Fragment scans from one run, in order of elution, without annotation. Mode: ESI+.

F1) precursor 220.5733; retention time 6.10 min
strong (>30%): 105.035 163.083
medium (5-30%): 106.024 197.017 200.984 215.007 215.029 219.058

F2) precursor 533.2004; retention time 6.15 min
strong (>30%): 105.035 163.075 362.116 503.129
medium (5-30%): 121.061 160.988 164.069 197.016 301.106 319.057 381.111 399.114 504.132 521.127

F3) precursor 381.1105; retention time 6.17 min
strong (>30%): 185.032 289.176 365.207 379.278 381.111
medium (5-30%): 108.051 113.084 165.094 177.163 209.120 359.205 363.250 363.295 379.218

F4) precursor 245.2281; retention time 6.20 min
strong (>30%): 121.087 133.097 161.120 161.140 164.155 175.145 189.043 189.168 203.177
medium (5-30%): 125.996

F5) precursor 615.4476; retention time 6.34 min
strong (>30%): 319.223
medium (5-30%): 320.221
weak (<5%): 149.066 265.165 275.275 309.193 317.205 335.159 335.256 337.102 337.128 341.198 432.358 457.239

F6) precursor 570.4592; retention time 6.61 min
strong (>30%): 553.423 570.456
medium (5-30%): 133.087 177.110 371.226 509.400
weak (<5%): 125.096 134.088 135.089 167.141 175.098 183.202 313.180 554.442

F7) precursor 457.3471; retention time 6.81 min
strong (>30%): 457.343
weak (<5%): 191.168 197.130 207.149 209.045 222.164 233.119 341.270 399.311 400.313 419.210 455.279 455.330 455.359

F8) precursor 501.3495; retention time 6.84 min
strong (>30%): 101.040 177.117 184.085 237.166 291.125 315.233 319.124 421.298 453.392 481.377 499.271 499.295 499.360 499.397

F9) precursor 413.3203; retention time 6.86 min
strong (>30%): 413.317
medium (5-30%): 411.313 411.333
weak (<5%): 123.067 147.116 162.127 187.083 270.175 279.177 293.217 307.167 395.346 397.296 397.325

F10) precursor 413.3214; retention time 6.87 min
strong (>30%): 413.324
weak (<5%): 138.136 159.119 175.109 225.162 251.183 285.184 291.220 299.185 395.364 396.382 397.227 397.346 411.290

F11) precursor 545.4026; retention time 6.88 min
strong (>30%): 545.403
medium (5-30%): 261.115 337.102
weak (<5%): 135.079 179.990 207.096 227.084 243.140 263.226 321.234 384.345 448.267 528.413 543.402

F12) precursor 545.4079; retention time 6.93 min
strong (>30%): 545.401
medium (5-30%): 337.099
weak (<5%): 186.134 204.195 227.118 233.037 265.104 267.118 366.327 370.245 441.272 491.385 526.376 543.385

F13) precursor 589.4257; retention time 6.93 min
strong (>30%): 589.432
weak (<5%): 159.076 162.134 189.175 191.093 191.112 261.101 264.242 337.278 365.138 410.353 427.355 567.999 587.431

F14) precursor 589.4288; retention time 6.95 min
strong (>30%): 589.428
medium (5-30%): 587.409
weak (<5%): 96.090 157.106 164.068 190.101 281.132 297.217 322.169 345.245 411.346 489.331 586.342 587.341

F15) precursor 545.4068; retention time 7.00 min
strong (>30%): 337.105
medium (5-30%): 146.082 187.150 193.142 227.120 233.080 313.257 338.108 505.198 529.476 542.331 543.301 543.335 543.405

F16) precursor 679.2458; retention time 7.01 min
strong (>30%): 337.102 365.137 677.478
medium (5-30%): 338.108 366.142
weak (<5%): 227.125 243.072 336.270 339.118 365.018 367.136 368.148 677.219 677.307

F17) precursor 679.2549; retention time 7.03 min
strong (>30%): 337.106 365.136 677.482
medium (5-30%): 338.113 365.071 366.141
weak (<5%): 145.104 249.092 292.152 337.031 338.053 339.143 362.281 367.142

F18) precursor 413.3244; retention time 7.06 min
strong (>30%): 413.322
medium (5-30%): 93.071 119.086 161.091 411.343
weak (<5%): 81.070 85.107 111.045 141.050 157.095 189.172 239.186 257.228 393.340

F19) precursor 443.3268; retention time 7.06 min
strong (>30%): 91.054 109.106 185.042 193.149 251.177 315.103 354.334 355.208 379.347 384.315 389.162 424.360 427.350 441.334

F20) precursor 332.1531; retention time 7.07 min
strong (>30%): 149.060
medium (5-30%): 81.068 85.101 105.033 133.090 150.066 151.089 153.048 189.083 239.042 239.154 239.223 260.207 313.269

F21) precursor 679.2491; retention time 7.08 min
strong (>30%): 337.107 365.134
medium (5-30%): 338.111 366.136 677.408 677.486
weak (<5%): 243.094 338.081 340.071 349.230 365.030 367.112 367.144 368.146

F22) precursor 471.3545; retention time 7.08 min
strong (>30%): 453.342 471.356
medium (5-30%): 109.078 233.068 235.157 261.114 265.249 362.242 383.347 426.382 453.280 454.297 455.350 469.284

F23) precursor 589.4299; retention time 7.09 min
strong (>30%): 589.432
medium (5-30%): 247.248 263.129 265.185 277.111 337.106 411.358 430.375 461.271 573.427 574.382 587.364 587.405
weak (<5%): 365.249

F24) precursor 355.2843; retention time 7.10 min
strong (>30%): 97.097 111.107 153.161 181.081 226.082 236.228 253.166 299.216 314.287 331.314 332.300 337.287 352.910 353.325

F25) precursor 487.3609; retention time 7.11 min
strong (>30%): 233.076 487.367
medium (5-30%): 196.093 204.180 225.157 227.129 244.971 245.136 299.228 343.205 469.311 470.324 470.360 485.351

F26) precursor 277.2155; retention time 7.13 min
strong (>30%): 81.075 147.105 150.137 239.031

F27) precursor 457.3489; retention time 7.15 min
strong (>30%): 457.348
medium (5-30%): 135.114 170.116 179.075 181.118 187.079 199.149 245.222 299.246 325.281 326.285 369.299 455.332
weak (<5%): 165.104

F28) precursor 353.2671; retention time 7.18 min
strong (>30%): 351.226 353.272
medium (5-30%): 99.063 107.060 107.089 121.063 211.173 251.125 312.295 325.187 331.282 331.314 334.284 351.271

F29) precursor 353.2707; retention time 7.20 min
strong (>30%): 107.086 110.110 153.128 195.110 249.223 313.293 317.276 331.298 334.244 337.235 337.302 345.429 351.210 351.344

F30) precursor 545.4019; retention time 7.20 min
strong (>30%): 337.107 545.402
medium (5-30%): 155.070 233.077 237.162 239.129 324.268 338.099 470.335 485.339 508.349 509.370 543.317 543.333

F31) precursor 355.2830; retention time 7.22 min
strong (>30%): 355.283
medium (5-30%): 95.087 111.042 111.114 155.148 218.991 254.089 291.226 313.263 331.292 332.276 332.324 351.317 353.236

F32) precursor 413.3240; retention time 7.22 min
strong (>30%): 413.326
medium (5-30%): 123.046 161.125 173.127 212.141 214.162 275.236 355.335 395.370 396.362 411.239 411.336 411.373
weak (<5%): 273.154

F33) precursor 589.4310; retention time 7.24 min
strong (>30%): 411.366 589.426
medium (5-30%): 393.358 412.369
weak (<5%): 216.139 227.131 246.169 269.228 317.164 383.367 411.279 429.349 480.318 587.407

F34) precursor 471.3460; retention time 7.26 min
strong (>30%): 191.184 411.330 471.339
medium (5-30%): 95.091 161.132 175.149 192.177 217.195 229.219 245.132 261.108 327.281 351.302 469.342

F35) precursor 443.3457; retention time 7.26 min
strong (>30%): 95.056 173.133 186.019 233.085 268.183 286.198 315.169 379.276 389.163 399.368 408.339 425.331 441.320 441.360

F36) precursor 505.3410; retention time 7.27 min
strong (>30%): 502.375 503.341 503.379
medium (5-30%): 133.104 194.094 215.174 218.070 221.107 249.102 265.108 373.071 377.194 465.311 502.293

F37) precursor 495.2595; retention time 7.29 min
strong (>30%): 479.392 493.337 495.257
medium (5-30%): 163.152 182.110 185.080 195.039 337.095 338.109 437.342 441.211 477.412 480.393 492.332

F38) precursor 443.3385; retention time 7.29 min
strong (>30%): 115.075 173.130 181.121 211.207 233.076 261.194 270.150 389.180 425.292 425.351 426.300 427.349 441.283 441.315

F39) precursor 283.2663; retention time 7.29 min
strong (>30%): 100.076 109.100 199.167 225.200 225.221 243.231
medium (5-30%): 88.083 95.088 105.071 123.122 149.133 167.142 189.123 207.101

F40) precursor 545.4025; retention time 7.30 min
strong (>30%): 337.101 545.399
medium (5-30%): 233.053 233.073 234.078 467.354 506.272 543.384
weak (<5%): 109.072 149.060 339.210 413.388 444.187 467.296

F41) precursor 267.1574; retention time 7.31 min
strong (>30%): 95.094 97.099 125.130 166.126 203.109 207.139 249.122
medium (5-30%): 222.078

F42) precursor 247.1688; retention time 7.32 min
strong (>30%): 124.088
medium (5-30%): 124.061 125.088 189.148 203.140 229.147

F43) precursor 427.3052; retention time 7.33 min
strong (>30%): 126.065 127.109 169.085 169.103 177.128 182.964 185.081 185.134 229.149 273.220 289.174 289.218 337.290 411.331

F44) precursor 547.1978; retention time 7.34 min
strong (>30%): 337.106 338.106
medium (5-30%): 129.057 141.091 233.080 309.209 313.244 327.152 348.212 366.128 508.317 544.411 545.353 545.404

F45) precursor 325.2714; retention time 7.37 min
strong (>30%): 325.267
medium (5-30%): 85.104 175.150 177.138 205.193 223.213 227.208 265.260 269.220 273.257 291.184 295.215 309.274
weak (<5%): 323.155

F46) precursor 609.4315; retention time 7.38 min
strong (>30%): 393.351 394.343 411.353 412.360 413.366 429.362 609.433
medium (5-30%): 119.084 185.113 259.191 368.354 394.383 607.362 607.381

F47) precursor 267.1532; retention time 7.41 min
strong (>30%): 265.130 267.151
medium (5-30%): 95.078 133.953 185.113 195.161 249.119 251.166 253.243

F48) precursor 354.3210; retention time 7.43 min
strong (>30%): 148.084 157.097 201.170 319.304 331.305 337.102
medium (5-30%): 156.044 186.088 299.276 311.217 313.290 331.246 332.328 335.289

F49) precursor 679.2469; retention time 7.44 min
strong (>30%): 337.105 365.133
medium (5-30%): 338.100 366.137
weak (<5%): 199.134 243.097 251.196 293.115 338.040 365.049 367.091 367.135 375.225 676.485

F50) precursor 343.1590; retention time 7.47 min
strong (>30%): 163.076
medium (5-30%): 97.102 101.099 105.024 105.034 106.036 136.932 143.089 164.077 187.152 253.243 255.241 281.247 341.283

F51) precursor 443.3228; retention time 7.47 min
strong (>30%): 79.043 233.012 315.249 423.331 441.331
medium (5-30%): 111.113 172.116 175.105 194.115 217.188 243.219 256.173 425.324 427.379

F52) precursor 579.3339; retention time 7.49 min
strong (>30%): 180.987 234.999 249.148 262.947 262.970 262.997 281.008 337.105 366.144 505.259 506.246 576.413 577.415
medium (5-30%): 298.244

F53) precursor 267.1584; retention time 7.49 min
strong (>30%): 267.155
medium (5-30%): 126.846 153.130 172.119 207.101 213.136

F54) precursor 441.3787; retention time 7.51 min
strong (>30%): 138.077 171.122 189.132 205.190 217.173 217.198 223.190 233.070 275.244 293.276 405.320 423.371 424.318 439.317

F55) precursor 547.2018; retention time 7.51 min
strong (>30%): 233.074 337.104 338.115
medium (5-30%): 153.099 189.169 205.201 215.096 241.147 271.172 337.028 407.255 527.398 545.338 545.386

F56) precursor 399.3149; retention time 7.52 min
strong (>30%): 83.083 95.089 125.052 126.066 143.070 147.099 239.228 271.050 285.139 286.234 322.297 380.323 381.338 397.266

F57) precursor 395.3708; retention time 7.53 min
strong (>30%): 395.365
medium (5-30%): 91.052 94.070 111.083 133.079 159.099 161.125 173.140 179.170 185.131 261.226 329.303 377.310 393.219

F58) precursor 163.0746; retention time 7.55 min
strong (>30%): 105.036 163.072

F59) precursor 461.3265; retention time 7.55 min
strong (>30%): 219.204 235.140 402.307 415.290 425.357 427.366 441.372 443.312 444.324
medium (5-30%): 95.084 215.112 397.354 443.363 459.326

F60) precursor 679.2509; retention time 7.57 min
strong (>30%): 337.105 365.135
medium (5-30%): 338.115 365.020 366.140 367.138 677.440
weak (<5%): 193.145 309.185 352.209 473.195 658.445 676.393 676.467

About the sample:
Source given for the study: environmental samples
MS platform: maXis
Treatment: cadaver decomposition
Setting: semi-arid steppe facility
Material: soil swab near human cadaver
Method: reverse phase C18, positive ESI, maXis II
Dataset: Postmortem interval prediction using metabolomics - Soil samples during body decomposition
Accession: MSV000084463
